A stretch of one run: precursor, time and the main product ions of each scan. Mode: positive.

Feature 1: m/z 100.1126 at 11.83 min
Very strong (50-100%): m/z 55.058 83.088 100.115
Medium (4-15%): m/z 53.041

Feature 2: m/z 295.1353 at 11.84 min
Very strong (50-100%): m/z 116.968 195.036 237.083
Medium (4-15%): m/z 134.978 196.038
Weak (0-4%): m/z 152.989 295.136

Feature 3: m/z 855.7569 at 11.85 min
Very strong (50-100%): m/z 369.351 370.354
Medium (4-15%): m/z 573.482 599.508 838.739
Weak (0-4%): m/z 573.513 838.787

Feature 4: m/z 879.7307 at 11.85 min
Very strong (50-100%): m/z 879.736
Medium (4-15%): m/z 577.518 578.518 579.531 580.537 606.553
Weak (0-4%): m/z 369.353 575.508 597.476 599.499 605.547 607.559 685.426 819.646 862.788 876.941 876.993

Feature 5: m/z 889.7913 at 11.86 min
Very strong (50-100%): m/z 889.798
Medium (4-15%): m/z 59.063 589.514 590.516 604.530
Weak (0-4%): m/z 313.272 506.336 563.503 566.519 575.501 576.500 577.506 578.513 590.588 591.529 592.525 592.550 602.516 603.521 603.543 604.555 615.528 616.554 618.561 749.863 804.522 807.702 872.762 881.722 881.745 881.770

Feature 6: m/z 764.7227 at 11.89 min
Very strong (50-100%): m/z 369.350 383.364 764.722
Strong (15-50%): m/z 381.351
Medium (4-15%): m/z 287.270 301.290 579.521 623.506 747.698
Weak (0-4%): m/z 135.118 147.118 149.135 161.134 184.077 203.181 229.189 233.234 243.214 257.223 259.237 271.235 299.266 311.255 313.285 579.538

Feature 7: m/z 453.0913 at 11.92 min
Very strong (50-100%): m/z 259.064
Strong (15-50%): m/z 217.018 453.093

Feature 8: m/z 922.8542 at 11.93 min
Very strong (50-100%): m/z 623.572 649.589 922.852
Medium (4-15%): m/z 367.335 369.351 621.556 651.612
Weak (0-4%): m/z 447.423 537.493 577.506 595.529 905.816 919.759

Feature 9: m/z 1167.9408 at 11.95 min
Very strong (50-100%): m/z 195.036 1167.924
Strong (15-50%): m/z 1022.919
Medium (4-15%): m/z 116.970 1021.910
Weak (0-4%): m/z 995.870 995.923 997.901 1024.951 1104.860

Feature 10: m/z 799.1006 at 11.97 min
Very strong (50-100%): m/z 217.018 411.046
Strong (15-50%): m/z 605.073
Medium (4-15%): m/z 799.100
Weak (0-4%): m/z 393.036 587.059

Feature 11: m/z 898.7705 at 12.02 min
Very strong (50-100%): m/z 898.780
Medium (4-15%): m/z 575.503 599.493 627.527
Weak (0-4%): m/z 184.077 205.193 265.246 289.249 313.272 339.291 369.343 371.365 397.236 549.479 573.487 577.514 601.516 603.544 625.502 625.529 625.586 629.540 758.681 782.547 838.654 881.573 881.590 881.749 895.929

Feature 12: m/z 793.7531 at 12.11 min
Very strong (50-100%): m/z 793.745
Strong (15-50%): m/z 59.063
Medium (4-15%): m/z 652.536
Weak (0-4%): m/z 184.073 217.013 369.349 383.367 384.359 493.391 493.424 494.389 494.423 519.425 520.427 520.452 521.453 522.447 523.486 524.465 548.473 550.500 561.767 575.505 576.511 610.506 651.528 733.796 734.673 735.520 735.558 735.576 750.495 776.683 790.980

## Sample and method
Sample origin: Homo sapiens
Method: positive mode QTOF
Material: cultured liver cells
Strain: Huh-7
Dataset: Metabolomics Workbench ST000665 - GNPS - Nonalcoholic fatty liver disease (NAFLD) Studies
